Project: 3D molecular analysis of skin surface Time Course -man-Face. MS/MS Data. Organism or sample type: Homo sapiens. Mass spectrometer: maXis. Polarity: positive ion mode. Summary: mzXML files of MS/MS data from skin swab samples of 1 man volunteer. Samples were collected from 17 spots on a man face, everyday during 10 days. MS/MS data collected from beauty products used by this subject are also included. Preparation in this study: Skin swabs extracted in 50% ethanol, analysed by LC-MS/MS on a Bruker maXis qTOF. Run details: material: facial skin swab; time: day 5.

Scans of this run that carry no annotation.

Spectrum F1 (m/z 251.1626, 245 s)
  101.935	3
  106.026	7
  107.938	6
  108.057	4
  109.104	8
  111.050	7
  157.108	6
  167.107	6
  169.117	6
  174.081	8
  187.110	6
  191.081	5
  191.139	6
  192.075	5
  192.114	6
  193.128	6
  197.053	5
  203.148	8
  204.948	4
  208.123	4
  209.103	8
  209.144	4
  210.051	8
  211.131	6
  217.045	5
  219.135	4
  230.123	7
  231.194	6
  232.127	6
  233.140	5
  233.162	5
  234.044	4
  236.162	7
  249.110	14
  249.152	18
  251.163	100

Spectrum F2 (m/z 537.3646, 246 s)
  98.987	31
  137.059	46
  149.127	44
  182.126	46
  183.105	32
  225.052	29
  227.129	31
  248.137	28
  249.148	27
  251.156	34
  285.138	33
  299.198	33
  307.140	38
  310.186	28
  319.185	29
  349.202	26
  361.201	29
  361.250	32
  362.223	32
  378.098	37
  381.418	29
  385.108	40
  393.180	29
  405.168	31
  419.238	30
  447.285	29
  478.575	45
  481.208	27
  489.486	30
  506.080	40
  507.169	37
  517.304	30
  519.202	33
  529.690	44
  535.256	48
  535.297	100

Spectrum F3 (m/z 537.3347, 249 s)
  120.083	30
  167.070	27
  209.123	28
  217.101	27
  243.158	29
  248.005	37
  268.076	35
  270.166	28
  289.124	29
  295.138	29
  295.162	29
  323.172	28
  323.233	29
  331.200	27
  337.187	29
  363.105	37
  393.163	27
  405.168	29
  406.218	29
  416.081	26
  437.245	28
  450.231	29
  469.401	27
  477.308	33
  479.114	30
  498.488	35
  509.991	37
  519.326	28
  523.282	51
  526.277	33
  534.264	35
  534.296	64
  535.181	34
  535.290	100
  535.331	55
  537.335	50

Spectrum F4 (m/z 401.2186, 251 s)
  117.069	28
  143.990	24
  160.101	26
  162.064	33
  165.073	24
  177.029	31
  193.072	23
  204.017	35
  213.105	30
  215.120	24
  220.064	21
  228.144	18
  237.074	22
  239.138	19
  240.235	17
  245.127	16
  245.183	29
  253.036	27
  265.093	25
  269.117	18
  274.119	18
  277.262	24
  300.176	18
  325.660	33
  333.207	22
  360.176	13
  363.235	22
  377.459	25
  381.204	19
  382.764	19
  383.188	27
  383.328	36
  384.260	38
  385.224	27
  399.288	19
  401.218	100

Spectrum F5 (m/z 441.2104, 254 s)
  99.084	13
  103.057	11
  107.084	10
  132.130	11
  147.047	11
  165.101	9
  170.055	10
  204.037	9
  219.138	11
  237.108	8
  247.101	7
  253.100	9
  260.714	13
  272.159	10
  281.079	9
  281.136	7
  283.691	7
  310.122	9
  314.212	12
  329.078	7
  337.997	8
  352.433	10
  361.208	10
  369.146	11
  393.168	10
  401.279	9
  421.269	7
  425.307	13
  426.320	12
  436.332	8
  438.193	7
  438.247	9
  438.318	11
  439.210	11
  439.262	11
  441.209	100

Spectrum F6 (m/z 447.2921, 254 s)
  122.064	21
  132.029	16
  135.076	28
  142.167	21
  151.078	18
  163.150	25
  190.086	18
  233.061	18
  257.201	20
  263.120	27
  283.088	21
  293.183	21
  299.170	18
  308.051	18
  335.186	20
  351.216	18
  352.310	17
  371.223	18
  386.307	20
  389.196	15
  392.217	23
  396.109	23
  400.116	21
  410.240	23
  418.244	14
  422.136	26
  425.791	17
  428.181	25
  429.211	17
  433.245	19
  440.166	14
  444.200	22
  445.254	24
  445.329	13
  445.380	24
  447.289	100

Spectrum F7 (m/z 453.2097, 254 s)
  121.105	14
  123.040	14
  155.067	16
  165.124	13
  182.110	15
  203.077	12
  205.047	15
  227.147	16
  237.114	13
  243.177	13
  246.063	12
  261.158	15
  280.083	13
  335.181	14
  337.164	13
  337.189	11
  347.177	14
  350.374	15
  374.272	12
  377.186	12
  388.172	13
  410.929	15
  412.157	15
  421.229	14
  431.118	16
  433.261	11
  434.260	11
  438.147	11
  438.705	16
  442.151	20
  444.334	16
  447.971	15
  451.181	14
  451.211	21
  451.266	100
  453.209	34

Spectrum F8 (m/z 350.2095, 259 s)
  94.913	22
  152.933	51
  155.111	44
  162.094	41
  163.949	28
  173.123	40
  175.227	55
  176.920	47
  177.121	59
  181.026	52
  213.157	38
  237.104	44
  257.053	31
  273.134	70
  275.131	34
  278.217	36
  279.270	37
  289.185	42
  291.131	33
  291.155	37
  293.090	37
  293.114	29
  295.230	44
  303.055	30
  308.261	38
  331.171	31
  335.218	100
  348.183	43
  348.249	56

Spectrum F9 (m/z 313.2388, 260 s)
  94.934	62
  107.086	74
  109.104	51
  119.089	70
  147.114	52
  155.072	54
  155.113	87
  164.023	61
  165.054	65
  181.128	67
  192.912	65
  202.102	51
  203.184	91
  211.125	70
  212.205	57
  213.209	100
  215.149	55
  222.097	48
  223.074	67
  227.066	51
  229.046	64
  251.124	86
  255.158	51
  256.209	72
  261.141	59
  267.164	64
  275.161	59
  277.225	35
  279.310	100
  285.874	81
  294.212	70
  295.234	71
  297.234	43
  311.150	68
  311.216	68
  313.242	55

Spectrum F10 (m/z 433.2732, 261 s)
  129.073	94
  149.023	64
  160.008	61
  160.895	50
  161.985	61
  189.162	80
  211.107	91
  226.958	88
  234.159	62
  250.148	44
  251.184	70
  257.143	50
  258.188	56
  262.136	56
  272.714	44
  273.102	51
  273.141	53
  275.155	45
  288.110	86
  296.264	86
  320.206	51
  331.237	44
  335.208	74
  362.237	42
  363.105	68
  373.229	53
  377.153	50
  383.675	55
  398.926	92
  413.232	48
  414.228	50
  414.337	48
  425.409	61
  431.205	59
  431.256	100
  431.300	58

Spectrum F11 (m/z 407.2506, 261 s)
  113.096	17
  126.101	19
  185.049	26
  189.077	21
  199.058	18
  203.128	25
  209.111	19
  221.087	22
  224.136	26
  227.131	25
  228.126	22
  237.114	27
  237.156	26
  241.937	16
  245.136	29
  285.121	22
  293.179	26
  304.224	17
  321.143	18
  329.161	19
  361.174	28
  363.117	28
  369.157	25
  369.291	29
  387.237	100
  387.286	21
  388.220	26
  388.258	17
  391.153	21
  391.197	20
  393.203	17
  404.343	31
  405.144	21
  405.226	20
  405.236	43
  405.267	19

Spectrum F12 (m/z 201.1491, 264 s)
  109.133	98
  116.977	86
  117.067	66
  127.113	100
  143.997	68
  161.955	66
  165.088	66
  201.149	75
